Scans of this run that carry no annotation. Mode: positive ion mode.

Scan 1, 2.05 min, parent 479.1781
peak 251.083 100
peak 252.087 16
peak 183.149 11
peak 136.077 7
peak 211.146 7
peak 269.119 6
peak 86.096 5
peak 203.103 5
peak 284.158 5
peak 253.078 5

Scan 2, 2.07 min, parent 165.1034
peak 165.104 100
peak 123.096 20
peak 122.087 17
peak 149.056 7
peak 84.960 6
peak 123.044 4
peak 122.066 4
peak 94.033 4
peak 82.065 3
peak 121.086 3

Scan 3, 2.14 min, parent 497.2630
peak 230.110 100
peak 155.079 16
peak 127.084 12
peak 231.114 9
peak 497.264 8
peak 268.161 4
peak 240.165 4
peak 133.057 3
peak 213.082 3
peak 343.193 2

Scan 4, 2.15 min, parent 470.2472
peak 244.125 100
peak 181.132 44
peak 227.080 29
peak 209.127 22
peak 199.088 22
peak 245.130 16
peak 86.095 14
peak 123.090 13
peak 110.070 12
peak 147.072 12

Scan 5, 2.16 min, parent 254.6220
peak 110.067 100
peak 84.041 98
peak 227.110 45
peak 120.074 24
peak 199.106 19
peak 86.093 17
peak 83.058 13
peak 129.097 13
peak 162.040 12
peak 209.093 12

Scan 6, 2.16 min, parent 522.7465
peak 332.136 100
peak 86.094 89
peak 521.221 33
peak 129.099 29
peak 148.056 28
peak 472.223 22
peak 520.247 20
peak 242.140 19
peak 84.076 17
peak 217.080 17

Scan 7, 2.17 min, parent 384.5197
peak 363.161 100
peak 110.066 78
peak 315.138 63
peak 217.109 47
peak 266.114 42
peak 363.663 33
peak 296.148 29
peak 155.086 28
peak 259.124 28
peak 286.164 26

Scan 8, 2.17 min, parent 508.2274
peak 508.228 100
peak 110.067 46
peak 227.104 18
peak 419.184 12
peak 391.192 9
peak 86.093 6
peak 437.188 4
peak 490.216 3
peak 111.068 3
peak 120.076 2

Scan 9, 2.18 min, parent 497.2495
peak 230.104 100
peak 127.082 16
peak 155.076 14
peak 497.251 11
peak 231.103 10
peak 86.092 7
peak 268.154 5
peak 110.065 5
peak 494.234 5
peak 213.078 4

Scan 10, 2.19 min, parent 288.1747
peak 86.091 100
peak 175.098 24
peak 171.103 20
peak 118.079 10
peak 87.095 6
peak 129.095 6
peak 288.177 5
peak 143.110 4
peak 130.058 4
peak 120.073 3

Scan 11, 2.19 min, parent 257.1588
peak 116.064 100
peak 186.114 53
peak 86.092 52
peak 129.094 51
peak 84.075 48
peak 120.075 23
peak 110.066 19
peak 167.063 13
peak 230.096 12
peak 213.087 12

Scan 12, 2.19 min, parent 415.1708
peak 136.068 100
peak 227.101 21
peak 407.179 14
peak 244.128 10
peak 239.089 8
peak 137.070 7
peak 91.051 6
peak 287.125 5
peak 363.658 5
peak 185.080 5

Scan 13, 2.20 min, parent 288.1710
peak 86.090 100
peak 175.096 27
peak 171.101 22
peak 118.078 8
peak 129.093 6
peak 288.172 6
peak 143.108 5
peak 87.093 4

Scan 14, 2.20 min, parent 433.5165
peak 388.140 100
peak 217.103 42
peak 110.063 29
peak 221.087 21
peak 314.148 20
peak 285.081 18
peak 86.090 17
peak 296.139 15
peak 84.038 14
peak 101.063 13

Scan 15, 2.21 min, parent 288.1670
peak 86.089 100
peak 175.093 25
peak 171.099 20
peak 129.091 9
peak 118.076 9
peak 288.167 7
peak 143.105 6
peak 87.092 4

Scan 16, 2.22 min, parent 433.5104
peak 388.135 100
peak 217.100 37
peak 110.062 26
peak 221.084 21
peak 314.144 17
peak 86.089 15
peak 296.136 13
peak 285.076 13
peak 101.062 12
peak 389.137 12

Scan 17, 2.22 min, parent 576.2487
peak 314.144 100
peak 576.247 43
peak 217.102 39
peak 110.063 36
peak 229.135 34
peak 266.101 29
peak 419.683 28
peak 350.107 28
peak 428.177 26
peak 331.133 23

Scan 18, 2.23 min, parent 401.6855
peak 244.105 100
peak 84.072 35
peak 147.062 30
peak 299.177 24
peak 136.062 21
peak 227.080 17
peak 129.089 14
peak 396.220 12
peak 245.108 11
peak 130.037 11

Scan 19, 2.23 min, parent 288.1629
peak 86.088 100
peak 175.090 20
peak 171.096 17
peak 129.090 12
peak 118.076 9
peak 120.069 7
peak 84.036 6
peak 288.162 6
peak 157.083 5
peak 128.097 4

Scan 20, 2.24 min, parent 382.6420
peak 244.138 100
peak 167.062 46
peak 196.039 29
peak 195.054 27
peak 259.044 25
peak 217.106 22
peak 110.059 19
peak 185.071 18
peak 84.035 17
peak 102.043 17

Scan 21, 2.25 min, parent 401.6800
peak 244.102 100
peak 136.061 86
peak 84.071 56
peak 129.088 48
peak 147.060 37
peak 299.172 23
peak 91.044 16
peak 119.035 14
peak 227.075 13
peak 130.035 11

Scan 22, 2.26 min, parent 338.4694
peak 244.134 100
peak 110.057 70
peak 84.070 29
peak 226.099 26
peak 129.086 24
peak 147.094 23
peak 217.105 17
peak 240.095 16
peak 120.065 15
peak 312.112 15

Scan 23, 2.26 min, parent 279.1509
peak 116.056 100
peak 129.086 68
peak 84.070 36
peak 230.121 30
peak 86.085 18
peak 256.132 11
peak 212.112 7
peak 84.034 6
peak 185.142 6
peak 208.135 5

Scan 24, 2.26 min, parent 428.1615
peak 380.122 100
peak 217.090 51
peak 110.057 49
peak 269.072 46
peak 296.122 23
peak 101.058 22
peak 314.130 22
peak 84.033 21
peak 397.114 20
peak 86.086 18

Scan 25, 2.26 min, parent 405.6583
peak 136.058 100
peak 244.098 41
peak 147.025 18
peak 129.086 13
peak 91.042 11
peak 119.035 11
peak 130.033 10
peak 181.076 10
peak 147.057 9
peak 137.060 9

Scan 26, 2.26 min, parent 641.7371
peak 314.130 100
peak 641.739 50
peak 217.090 45
peak 269.073 40
peak 397.114 23
peak 485.177 22
peak 235.089 21
peak 110.057 21
peak 315.133 16
peak 166.040 14

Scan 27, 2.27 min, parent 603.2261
peak 603.226 100
peak 244.095 75
peak 147.056 18
peak 407.134 11
peak 136.056 11
peak 197.101 10
peak 169.110 10
peak 233.096 8
peak 130.031 7
peak 245.097 7

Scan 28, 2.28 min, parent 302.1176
peak 197.101 100
peak 136.057 82
peak 244.094 81
peak 84.033 68
peak 130.032 64
peak 233.096 52
peak 169.108 46
peak 227.070 36
peak 147.055 30
peak 261.086 29

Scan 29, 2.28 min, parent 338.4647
peak 244.131 100
peak 110.056 89
peak 84.069 50
peak 120.065 34
peak 129.084 31
peak 147.092 26
peak 86.085 25
peak 226.096 19
peak 130.068 18
peak 217.101 15

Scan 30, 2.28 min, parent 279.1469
peak 116.054 100
peak 129.083 76
peak 84.069 61
peak 86.085 46
peak 230.116 36
peak 84.031 20
peak 256.133 19
peak 110.058 12
peak 208.128 11
peak 195.092 11

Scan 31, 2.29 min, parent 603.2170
peak 603.218 100
peak 244.091 66
peak 147.054 12
peak 407.128 12
peak 197.098 9
peak 136.055 8
peak 245.094 7
peak 504.165 7
peak 169.107 7
peak 360.134 5

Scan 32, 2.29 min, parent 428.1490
peak 380.111 100
peak 110.054 56
peak 217.084 45
peak 269.064 36
peak 86.083 29
peak 183.121 22
peak 397.102 21
peak 314.120 19
peak 101.055 18
peak 84.031 18

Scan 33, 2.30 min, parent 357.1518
peak 86.082 100
peak 226.080 80
peak 129.080 80
peak 148.035 77
peak 84.030 47
peak 84.066 36
peak 339.145 29
peak 102.038 27
peak 130.028 26
peak 213.111 20

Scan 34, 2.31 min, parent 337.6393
peak 116.050 100
peak 84.066 57
peak 136.052 49
peak 299.157 32
peak 129.081 27
peak 120.060 23
peak 110.052 17
peak 86.082 13
peak 181.101 9
peak 233.126 9

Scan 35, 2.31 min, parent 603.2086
peak 603.209 100
peak 244.087 66
peak 147.051 18
peak 245.090 13
peak 136.053 11
peak 197.096 11
peak 504.158 10
peak 169.106 9
peak 314.119 8
peak 407.123 8

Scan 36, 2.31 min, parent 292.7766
peak 120.060 100
peak 84.067 90
peak 244.124 81
peak 129.080 66
peak 147.087 28
peak 86.082 24
peak 130.065 21
peak 240.097 17
peak 85.072 16
peak 101.090 13

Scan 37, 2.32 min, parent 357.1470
peak 86.081 100
peak 129.078 68
peak 148.033 63
peak 226.077 60
peak 84.066 51
peak 84.029 40
peak 339.138 33
peak 102.036 27
peak 244.121 22
peak 130.025 20

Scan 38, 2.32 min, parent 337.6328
peak 244.084 100
peak 143.091 70
peak 116.049 24
peak 233.084 23
peak 136.051 23
peak 171.081 22
peak 147.049 20
peak 130.026 19
peak 261.075 16
peak 84.065 13

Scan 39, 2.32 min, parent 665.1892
peak 203.065 100
peak 229.076 40
peak 300.100 32
peak 662.698 28
peak 463.131 25
peak 435.142 23
peak 663.199 20
peak 136.051 19
peak 201.087 17
peak 665.191 16

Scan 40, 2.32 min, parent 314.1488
peak 201.086 100
peak 197.093 40
peak 272.085 37
peak 155.088 24
peak 112.091 24
peak 229.114 22
peak 86.081 20
peak 169.103 19
peak 314.149 18
peak 129.080 12

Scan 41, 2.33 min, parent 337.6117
peak 244.080 100
peak 143.090 72
peak 147.047 22
peak 233.083 21
peak 130.024 20
peak 261.072 16
peak 171.079 15
peak 136.049 13
peak 227.057 12
peak 84.028 9

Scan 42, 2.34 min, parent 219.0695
peak 120.057 100
peak 219.067 37
peak 191.081 24
peak 146.068 21
peak 121.059 6
peak 129.039 6
peak 110.048 5
peak 202.067 5
peak 81.017 5
peak 86.083 4

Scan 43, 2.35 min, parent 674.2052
peak 244.078 100
peak 504.137 68
peak 505.140 19
peak 674.205 17
peak 147.045 13
peak 245.080 12
peak 233.079 12
peak 261.068 9
peak 268.108 7
peak 431.137 5

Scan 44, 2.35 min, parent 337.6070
peak 244.078 100
peak 143.088 74
peak 233.079 23
peak 147.045 20
peak 130.022 18
peak 261.068 16
peak 171.077 15
peak 227.054 12
peak 136.047 9
peak 245.080 8

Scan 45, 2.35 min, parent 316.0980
peak 272.077 100
peak 229.106 34
peak 200.108 23
peak 129.075 21
peak 104.031 21
peak 112.063 18
peak 183.085 18
peak 84.027 15
peak 188.054 15
peak 130.022 14

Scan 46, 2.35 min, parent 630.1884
peak 630.189 100
peak 244.077 62
peak 129.075 20
peak 147.045 18
peak 245.079 9
peak 130.022 8
peak 120.055 8
peak 391.113 7
peak 240.083 7
peak 227.057 6

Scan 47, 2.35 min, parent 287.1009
peak 116.046 100
peak 214.084 62
peak 142.067 35
peak 186.096 20
peak 112.063 16
peak 127.060 14
peak 120.055 13
peak 169.072 12
peak 197.062 8
peak 155.049 7

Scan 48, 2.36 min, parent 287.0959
peak 116.044 100
peak 214.082 67
peak 142.066 31
peak 186.093 20
peak 112.061 15
peak 169.069 13
peak 120.053 12
peak 127.058 10
peak 155.047 9
peak 197.058 8

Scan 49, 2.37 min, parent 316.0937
peak 272.074 100
peak 129.073 41
peak 229.103 36
peak 86.076 26
peak 104.029 25
peak 183.084 25
peak 200.106 24
peak 84.062 23
peak 84.025 21
peak 120.055 20

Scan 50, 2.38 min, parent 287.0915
peak 116.042 100
peak 214.078 62
peak 142.063 33
peak 186.090 18
peak 120.051 14
peak 169.067 12
peak 112.059 10
peak 155.045 9
peak 127.056 8
peak 215.078 6

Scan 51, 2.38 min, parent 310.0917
peak 244.107 100
peak 104.028 83
peak 120.051 19
peak 217.081 17
peak 84.061 14
peak 147.078 14
peak 245.105 12
peak 245.072 10
peak 129.070 10
peak 226.101 10

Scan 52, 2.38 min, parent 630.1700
peak 630.171 100
peak 244.070 61
peak 147.041 16
peak 129.071 16
peak 391.100 9
peak 120.052 8
peak 627.216 6
peak 245.071 6
peak 240.076 5
peak 130.019 4

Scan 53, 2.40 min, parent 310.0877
peak 244.103 100
peak 104.026 83
peak 120.051 26
peak 147.075 19
peak 84.059 18
peak 217.077 15
peak 245.102 14
peak 245.071 11
peak 129.070 11
peak 130.053 9

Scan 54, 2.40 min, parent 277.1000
peak 211.090 100
peak 86.075 67
peak 244.067 63
peak 84.023 53
peak 130.017 50
peak 183.103 47
peak 227.044 30
peak 169.090 25
peak 147.039 21
peak 136.039 18

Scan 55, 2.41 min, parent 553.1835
peak 244.063 100
peak 553.183 64
peak 245.049 42
peak 211.087 16
peak 147.037 16
peak 183.101 12
peak 136.038 11
peak 120.048 9
peak 130.015 8
peak 310.129 7

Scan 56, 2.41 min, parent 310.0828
peak 244.100 100
peak 104.025 72
peak 84.058 25
peak 129.067 22
peak 116.039 22
peak 120.049 19
peak 147.075 16
peak 245.100 14
peak 217.073 11
peak 130.052 8

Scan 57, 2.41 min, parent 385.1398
peak 215.081 100
peak 272.087 32
peak 127.052 18
peak 155.039 16
peak 86.074 10
peak 385.139 9
peak 216.083 9
peak 268.093 5
peak 128.073 5
peak 229.095 4

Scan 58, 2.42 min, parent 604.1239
peak 604.125 100
peak 489.094 44
peak 169.086 31
peak 136.037 25
peak 261.049 21
peak 227.038 17
peak 360.090 15
peak 233.063 14
peak 197.072 14
peak 116.038 13

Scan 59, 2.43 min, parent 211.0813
peak 211.081 100
peak 86.071 12
peak 183.095 11
peak 154.028 7
peak 98.031 4
peak 138.087 3
peak 155.108 3
peak 114.057 2
peak 153.019 1
peak 184.097 1

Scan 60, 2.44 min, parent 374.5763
peak 244.093 100
peak 167.032 71
peak 185.037 39
peak 233.026 37
peak 217.069 20
peak 147.069 18
peak 84.019 15
peak 104.022 14
peak 84.056 14
peak 215.021 12

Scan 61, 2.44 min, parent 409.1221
peak 195.055 100
peak 139.082 78
peak 215.075 67
peak 167.068 50
peak 86.071 32
peak 298.087 27
peak 199.121 20
peak 244.058 20
peak 153.056 19
peak 83.035 18

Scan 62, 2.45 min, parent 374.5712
peak 244.090 100
peak 167.029 60
peak 233.023 41
peak 185.035 33
peak 217.065 19
peak 147.067 14
peak 245.088 13
peak 215.018 10
peak 104.020 10
peak 84.054 9

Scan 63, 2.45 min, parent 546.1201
peak 376.069 100
peak 261.042 94
peak 286.087 93
peak 233.055 60
peak 136.033 56
peak 377.071 23
peak 183.092 22
peak 116.035 21
peak 211.079 18
peak 268.082 17

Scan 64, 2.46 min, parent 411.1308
peak 215.072 100
peak 298.083 54
peak 153.054 39
peak 197.068 37
peak 411.131 25
peak 139.079 24
peak 195.054 23
peak 169.081 22
peak 167.066 12
peak 216.076 12

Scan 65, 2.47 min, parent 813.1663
peak 813.167 100
peak 528.128 79
peak 597.128 68
peak 183.090 55
peak 217.048 44
peak 312.090 40
peak 211.075 36
peak 244.050 25
peak 529.130 22
peak 318.062 21

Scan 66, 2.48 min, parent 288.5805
peak 110.034 100
peak 116.031 68
peak 251.064 42
peak 223.080 41
peak 86.067 24
peak 178.073 23
peak 111.035 5
peak 224.081 5
peak 252.068 4
peak 83.032 4

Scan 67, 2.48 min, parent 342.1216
peak 229.077 100
peak 342.123 18
peak 86.067 15
peak 211.072 11
peak 183.086 8
peak 230.081 7
peak 116.031 3
peak 132.057 2
peak 110.035 2

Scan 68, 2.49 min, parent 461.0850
peak 229.077 100
peak 205.031 16
peak 157.044 13
peak 230.079 10
peak 233.016 4
peak 110.034 4
peak 251.065 4
peak 101.037 3

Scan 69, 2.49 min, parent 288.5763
peak 110.032 100
peak 116.029 83
peak 251.061 58
peak 223.077 47
peak 86.066 29
peak 178.071 21
peak 252.064 7
peak 224.078 6
peak 111.034 5
peak 138.018 4

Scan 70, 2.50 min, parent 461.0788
peak 229.074 100
peak 110.032 20
peak 251.061 19
peak 205.027 17
peak 223.076 14
peak 157.041 13
peak 230.077 11
peak 178.071 9
peak 233.015 5
peak 86.066 5

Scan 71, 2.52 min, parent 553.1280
peak 553.129 100
peak 229.070 45
peak 440.087 20
peak 325.067 19
peak 212.025 15
peak 309.031 13
peak 343.070 12
peak 211.067 12
peak 167.020 9
peak 239.052 7

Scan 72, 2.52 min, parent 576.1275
peak 576.128 100
peak 251.054 72
peak 326.082 72
peak 223.070 61
peak 110.029 59
peak 178.066 51
peak 211.064 45
peak 183.079 39
peak 461.109 26
peak 116.026 16

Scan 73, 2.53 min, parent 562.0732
peak 229.067 100
peak 360.056 16
peak 230.070 12
peak 185.022 11
peak 104.013 11
peak 130.036 9
peak 316.012 9
peak 175.041 8
peak 203.025 7
peak 141.012 3

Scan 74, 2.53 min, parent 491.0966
peak 229.067 100
peak 136.023 27
peak 230.069 13
peak 235.054 11
peak 263.038 4
peak 137.026 2

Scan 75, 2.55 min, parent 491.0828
peak 229.061 100
peak 136.020 27
peak 235.047 12
peak 230.063 11
peak 263.031 5
peak 245.027 5
peak 137.022 2
peak 344.038 2
peak 120.031 2

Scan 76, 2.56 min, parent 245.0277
peak 245.028 100
peak 154.010 52
peak 120.032 43
peak 217.044 13
peak 172.043 8
peak 153.003 7
peak 98.021 5
peak 125.021 4
peak 121.033 4
peak 130.995 3

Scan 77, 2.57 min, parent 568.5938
peak 230.016 100
peak 226.023 19
peak 231.017 10
peak 129.047 9
peak 212.996 8
peak 339.058 7
peak 86.060 6
peak 198.039 6
peak 468.043 5
peak 115.038 4

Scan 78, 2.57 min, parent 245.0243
peak 245.025 100
peak 120.030 39
peak 154.009 36
peak 172.039 18
peak 98.019 8
peak 217.038 8
peak 129.051 6
peak 153.000 6
peak 127.032 4
peak 86.062 4

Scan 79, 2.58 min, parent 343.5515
peak 229.054 100
peak 142.036 41
peak 214.036 35
peak 156.027 23
peak 169.033 15
peak 112.037 12
peak 311.046 12
peak 120.028 10
peak 186.053 10
peak 230.056 10

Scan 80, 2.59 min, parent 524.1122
peak 197.042 100
peak 312.054 96
peak 169.059 79
peak 310.076 41
peak 116.019 29
peak 409.100 28
peak 213.066 27
peak 185.083 26
peak 86.059 18
peak 313.057 14

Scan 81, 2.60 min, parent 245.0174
peak 245.017 100
peak 120.027 67
peak 154.004 44
peak 98.015 12
peak 217.035 8
peak 172.034 6
peak 152.996 5
peak 103.007 3
peak 121.029 3
peak 155.006 2

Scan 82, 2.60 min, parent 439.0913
peak 211.049 100
peak 439.091 67
peak 183.066 51
peak 324.081 51
peak 86.057 33
peak 326.059 33
peak 229.051 30
peak 116.018 20
peak 212.052 10
peak 325.083 8

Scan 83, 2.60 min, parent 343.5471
peak 229.052 100
peak 214.032 45
peak 142.033 36
peak 112.035 20
peak 169.034 19
peak 127.028 18
peak 120.026 18
peak 156.024 18
peak 197.013 17
peak 86.058 16

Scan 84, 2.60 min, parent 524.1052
peak 197.040 100
peak 312.050 79
peak 169.056 64
peak 310.072 33
peak 116.018 29
peak 409.095 22
peak 213.065 19
peak 185.081 18
peak 86.058 16
peak 313.051 13

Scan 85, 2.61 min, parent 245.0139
peak 245.014 100
peak 120.024 46
peak 154.002 24
peak 217.032 11
peak 98.014 10
peak 172.032 3
peak 121.027 3
peak 152.994 2
peak 86.055 2
peak 130.989 2

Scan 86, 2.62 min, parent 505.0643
peak 229.048 100
peak 136.012 21
peak 249.044 12
peak 230.050 11
peak 230.007 9
peak 86.056 7
peak 277.026 3
peak 226.012 2

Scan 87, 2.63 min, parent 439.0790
peak 211.042 100
peak 439.079 55
peak 324.071 47
peak 183.061 42
peak 229.044 33
peak 86.055 33
peak 326.050 32
peak 116.015 16
peak 212.045 10
peak 325.075 8

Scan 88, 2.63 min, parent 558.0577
peak 360.018 100
peak 263.012 29
peak 361.020 21
peak 264.015 5
peak 171.067 4
peak 199.048 3
peak 125.994 2
peak 362.023 2

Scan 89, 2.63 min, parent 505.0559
peak 229.044 100
peak 136.010 26
peak 230.002 25
peak 249.039 13
peak 230.047 9
peak 86.055 9
peak 226.010 8
peak 197.034 4
peak 212.984 4
peak 277.020 4

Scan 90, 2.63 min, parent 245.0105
peak 245.010 100
peak 120.023 80
peak 154.000 49
peak 98.012 21
peak 152.993 9
peak 217.032 9
peak 197.027 5
peak 172.029 4
peak 218.030 3
peak 155.006 3

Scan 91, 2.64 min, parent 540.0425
peak 215.034 100
peak 200.042 54
peak 86.055 22
peak 228.023 14
peak 183.060 12
peak 216.037 12
peak 155.042 10
peak 308.044 9
peak 211.041 9
peak 125.992 8

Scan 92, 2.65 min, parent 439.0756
peak 211.041 100
peak 439.073 74
peak 324.068 53
peak 183.059 52
peak 326.047 50
peak 86.054 48
peak 116.014 45
peak 229.043 39
peak 120.024 14
peak 213.056 13

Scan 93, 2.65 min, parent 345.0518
peak 110.017 100
peak 251.027 76
peak 116.014 70
peak 229.042 54
peak 223.046 46
peak 86.054 32
peak 178.047 30
peak 165.980 14
peak 234.008 12
peak 217.042 9

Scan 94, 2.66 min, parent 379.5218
peak 217.027 100
peak 118.029 97
peak 245.009 90
peak 344.013 82
peak 226.992 74
peak 143.048 69
peak 268.034 58
peak 102.005 54
peak 171.029 50
peak 120.022 43

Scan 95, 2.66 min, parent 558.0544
peak 360.016 100
peak 263.010 30
peak 361.018 22
peak 264.014 5
peak 171.067 3
peak 199.046 3
peak 125.994 2

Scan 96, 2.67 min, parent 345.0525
peak 110.017 100
peak 251.028 79
peak 229.043 61
peak 223.047 54
peak 178.048 34
peak 86.055 25
peak 116.014 24
peak 230.047 10
peak 252.031 8
peak 183.059 7

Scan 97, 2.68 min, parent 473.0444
peak 229.043 100
peak 217.028 18
peak 245.009 13
peak 230.046 12
peak 120.022 11
peak 376.040 7
peak 473.042 6
peak 86.054 3
peak 218.031 2
peak 183.062 2

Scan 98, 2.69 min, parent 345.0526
peak 110.018 100
peak 251.028 65
peak 229.044 56
peak 223.047 51
peak 178.048 38
peak 86.054 25
peak 116.013 21
peak 206.028 8
peak 252.030 6
peak 183.060 6

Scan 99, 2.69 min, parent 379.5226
peak 217.028 100
peak 118.029 99
peak 245.009 99
peak 344.013 74
peak 143.048 70
peak 226.994 66
peak 268.035 60
peak 120.023 50
peak 171.031 49
peak 229.005 42

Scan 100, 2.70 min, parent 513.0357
peak 244.995 100
peak 171.066 30
peak 120.022 22
peak 217.028 19
peak 455.043 14
peak 199.047 13
peak 342.015 13
peak 245.997 12
peak 84.003 9
peak 195.018 8

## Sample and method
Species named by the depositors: Escherichia coli
Acquired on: maXis 4G
Sample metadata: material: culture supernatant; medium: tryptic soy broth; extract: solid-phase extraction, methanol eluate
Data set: AMG Bloom Attack
Repository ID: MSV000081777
